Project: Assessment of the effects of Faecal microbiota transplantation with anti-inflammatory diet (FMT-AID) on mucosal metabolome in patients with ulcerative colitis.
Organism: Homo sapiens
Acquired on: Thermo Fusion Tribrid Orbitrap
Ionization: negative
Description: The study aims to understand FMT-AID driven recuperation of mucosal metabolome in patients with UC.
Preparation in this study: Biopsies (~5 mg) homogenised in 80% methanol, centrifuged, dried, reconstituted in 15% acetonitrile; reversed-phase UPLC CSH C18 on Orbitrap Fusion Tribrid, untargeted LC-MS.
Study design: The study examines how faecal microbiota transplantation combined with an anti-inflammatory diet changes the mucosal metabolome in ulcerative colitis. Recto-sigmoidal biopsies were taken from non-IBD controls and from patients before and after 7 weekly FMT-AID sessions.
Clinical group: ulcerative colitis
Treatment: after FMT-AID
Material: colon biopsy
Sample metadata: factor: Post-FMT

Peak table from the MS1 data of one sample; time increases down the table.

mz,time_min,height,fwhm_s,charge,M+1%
181.8391,1.86,4.4e4,27,-,-
170.8710,1.86,3.8e4,28,-,-
257.0786,1.86,3.3e4,16,-,-
181.9177,1.86,3.2e4,30,-,-
295.0944,1.86,2.8e4,16,-,-
281.7649,1.86,2.8e4,11,-,-
172.8681,1.86,2.5e4,20,-,-
231.8637,1.86,2.4e4,14,-,-
409.0529,1.86,2.4e4,16,-,-
231.8543,1.86,2.0e4,18,-,-
193.8549,1.86,1.9e4,7,-,-
222.8118,1.89,1.1e5,9,-,-
262.9297,1.89,8.8e4,14,-,-
231.8806,1.89,7.1e4,9,-,-
279.0605,1.89,6.0e4,16,-,-
184.8789,1.89,5.5e4,9,-,-
219.8631,1.89,5.1e4,28,-,-
219.8568,1.89,5.0e4,7,-,-
228.8465,1.89,5.0e4,9,-,-
199.8993,1.89,4.5e4,13,-,-
233.8780,1.89,4.1e4,9,-,-
219.9319,1.89,4.0e4,13,-,-
349.8829,1.89,3.8e4,7,-,-
213.8737,1.89,3.4e4,21,-,-
251.8230,1.89,3.2e4,14,-,-
137.8992,1.89,2.7e4,18,-,-
431.0349,1.89,2.2e4,14,-,-
141.9127,1.89,1.9e4,9,-,-
141.8682,1.89,1.7e4,7,-,-
300.9036,1.89,1.4e4,11,-,-
213.0133,1.92,2.0e5,16,-,-
219.8458,1.92,1.7e5,11,-,-
163.8975,1.92,1.2e5,11,-,-
229.8824,1.92,9.8e4,9,-,-
135.9021,1.92,8.6e4,18,-,-
213.8896,1.92,8.4e4,11,-,-
267.8488,1.92,7.6e4,11,-,-
242.0077,1.92,6.7e4,11,-,-
229.8747,1.92,6.2e4,14,-,-
215.8866,1.92,5.8e4,11,-,-
258.8196,1.92,5.7e4,9,-,-
176.8751,1.92,4.6e4,7,-,-
232.8591,1.92,4.6e4,13,-,-
242.8881,1.92,4.5e4,13,-,-
234.8563,1.92,3.5e4,14,-,-
284.0163,1.92,3.4e4,16,-,-
121.9047,1.92,3.1e4,7,-,-
264.9269,1.92,2.5e4,13,-,-
231.8719,1.92,2.4e4,13,-,-
216.8806,1.92,2.3e4,7,-,-
312.9124,1.92,2.2e4,7,-,-
217.9318,1.92,1.9e4,9,-,-
414.0446,1.92,1.6e4,7,-,-
229.9610,1.92,1.5e4,7,-,-
208.9851,1.95,2.2e5,9,-,-
252.9008,1.95,1.8e5,14,-,-
265.8514,1.95,1.3e5,11,-,-
197.9024,1.95,1.3e5,9,-,-
254.8979,1.95,1.2e5,14,-,-
221.8431,1.95,1.1e5,11,-,-
119.9077,1.95,1.1e5,9,-,-
201.9064,1.95,1.0e5,48,-,-
187.8613,1.95,1.0e5,11,-,-
272.9586,1.95,1.0e5,14,-,-
263.8530,1.95,9.1e4,7,-,-
256.8226,1.95,7.8e4,7,-,-
253.8275,1.95,7.6e4,9,-,-
226.8244,1.95,7.4e4,7,-,-
301.8270,1.95,7.3e4,7,-,-
181.9475,1.95,6.9e4,46,-,-
299.8298,1.95,6.7e4,7,-,-
189.8584,1.95,6.6e4,11,-,-
286.8824,1.95,6.2e4,9,-,-
210.9821,1.95,6.2e4,9,-,-
187.0032,1.95,5.9e4,7,-,-
348.8892,1.95,5.4e4,9,-,-
275.8805,1.95,4.9e4,14,-,-
290.9450,1.95,4.9e4,13,-,-
165.8946,1.95,4.3e4,9,-,-
311.8841,1.95,4.2e4,7,-,-
278.8291,1.95,4.1e4,7,-,-
350.8862,1.95,3.8e4,11,-,-
261.8139,1.95,3.5e4,9,-,-
282.8419,1.95,3.3e4,9,-,-
294.8687,1.95,3.1e4,7,-,-
256.8945,1.95,2.7e4,25,-,-
275.9983,1.95,2.6e4,39,-,-
260.8167,1.95,2.5e4,7,-,-
351.0722,1.95,2.4e4,7,-,-
243.8999,1.95,2.3e4,7,-,-
279.9198,1.95,1.5e4,7,-,-
236.0043,1.98,2.0e5,13,-,-
250.9520,1.98,2.0e5,11,-,-
152.0232,1.98,1.7e5,13,-,-
246.9351,1.98,1.3e5,7,-,-
118.9269,1.98,1.3e5,158,-,-
227.9610,1.98,1.1e5,20,-,-
280.0695,1.98,1.1e5,11,-,-
249.0036,1.98,9.9e4,11,-,-
302.0515,1.98,9.3e4,11,-,-
108.0204,1.98,6.4e4,13,-,-
270.9763,1.98,5.8e4,13,-,-
210.9582,1.98,4.7e4,9,-,-
270.9856,1.98,3.8e4,13,-,-
303.0604,1.98,3.6e4,9,-,-
296.9573,1.98,3.5e4,11,-,-
248.9322,1.98,3.5e4,7,-,-
298.9581,1.98,3.3e4,11,-,-
269.9261,1.98,3.1e4,7,-,-
248.9943,1.98,2.9e4,7,-,-
267.0258,1.98,2.9e4,23,-,-
295.9492,1.98,2.6e4,9,-,-
313.9601,1.98,2.4e4,9,-,-
408.0272,1.98,2.4e4,7,-,-
280.9848,1.98,2.3e4,9,-,-
146.9234,1.98,2.2e4,13,-,-
247.0941,1.98,2.2e4,11,-,-
287.0020,1.98,2.1e4,9,-,-
306.9279,1.98,1.9e4,32,-,-
114.9342,2.01,2.1e5,175,-,-
219.0140,2.01,2.0e5,11,-,-
151.0225,2.01,8.8e4,9,-,-
324.9898,2.01,7.5e4,13,-,-
370.9957,2.01,5.8e4,13,-,-
327.9981,2.01,3.5e4,13,-,-
196.0618,2.01,3.4e4,11,-,-
256.9639,2.01,2.6e4,11,-,-
506.0645,2.01,2.4e4,7,-,-
134.8663,2.01,2.2e4,23,-,-
392.9778,2.01,1.9e4,11,-,-
142.9290,2.01,1.9e4,61,-,-
159.9392,2.04,1.4e5,119,-,-
383.1236,2.04,1.2e5,11,-,-
133.9918,2.04,7.0e4,21,-,-
111.0089,2.04,5.8e4,50,-,-
238.0259,2.04,5.5e4,13,-,-
425.0067,2.04,5.5e4,13,-,-
322.9895,2.04,5.2e4,11,-,-
289.0571,2.04,4.1e4,13,-,-
130.9443,2.04,3.9e4,21,-,-
325.9978,2.04,3.5e4,14,-,-
300.0266,2.04,3.3e4,14,-,-
201.9973,2.04,3.2e4,11,-,-
204.0339,2.04,3.1e4,13,-,-
299.1358,2.04,2.9e4,14,-,-
261.9428,2.04,2.7e4,14,-,-
310.0257,2.04,2.7e4,13,-,-
216.9449,2.04,2.6e4,11,-,-
425.0170,2.04,2.4e4,7,-,-
199.9421,2.04,2.3e4,11,-,-
513.0261,2.04,1.6e4,7,-,-
424.1376,2.07,1.6e5,13,1,21
443.1087,2.07,8.3e4,13,-,-
306.0671,2.07,7.6e4,14,-,-
306.0693,2.07,7.4e4,18,-,-
523.0549,2.07,6.6e4,13,-,-
316.0423,2.07,4.4e4,14,-,-
118.9328,2.07,3.7e4,156,-,-
185.0071,2.07,3.1e4,11,-,-
158.9411,2.07,2.9e4,75,-,-
350.0662,2.07,2.3e4,18,-,-
456.0854,2.07,2.2e4,13,-,-
147.0664,2.07,2.2e4,14,-,-
394.0883,2.07,2.1e4,7,-,-
503.0938,2.07,2.1e4,14,-,-
265.0451,2.07,2.0e4,11,-,-
545.0370,2.07,1.8e4,7,-,-
386.9959,2.07,1.7e4,13,-,-
161.0628,2.07,1.4e4,46,-,-
243.0553,2.10,1.1e5,13,-,-
325.0449,2.10,1.0e5,18,-,-
307.0567,2.10,1.0e5,20,-,-
331.0795,2.10,5.4e4,16,-,-
301.0221,2.10,5.0e4,18,-,-
275.0531,2.10,3.5e4,16,-,-
446.1197,2.10,3.3e4,11,-,-
359.0049,2.10,2.8e4,16,-,-
495.1193,2.10,2.4e4,9,-,-
76.5144,2.10,2.3e4,18,-,-
280.0371,2.10,2.3e4,13,-,-
335.0743,2.10,1.9e4,14,-,-
443.0726,2.10,1.9e4,11,-,-
76.5152,2.10,1.5e4,13,-,-
414.0020,2.10,1.5e4,7,-,-
209.0308,2.10,1.4e4,9,-,-
319.0792,2.13,2.1e5,14,1,12
333.0950,2.13,2.0e5,16,1,12
357.0564,2.13,1.5e5,16,1,11
200.0568,2.13,1.2e5,14,-,-
244.0603,2.13,9.5e4,14,-,-
540.0451,2.13,8.7e4,13,-,-
290.0666,2.13,6.8e4,14,-,-
306.0502,2.13,6.2e4,11,-,-
269.0594,2.13,6.1e4,18,-,-
567.1003,2.13,5.8e4,16,-,-
152.0354,2.13,4.9e4,16,-,-
328.0410,2.13,4.9e4,16,-,-
347.0742,2.13,3.5e4,18,-,-
487.1336,2.13,3.5e4,11,-,-
259.0580,2.13,3.1e4,14,-,-
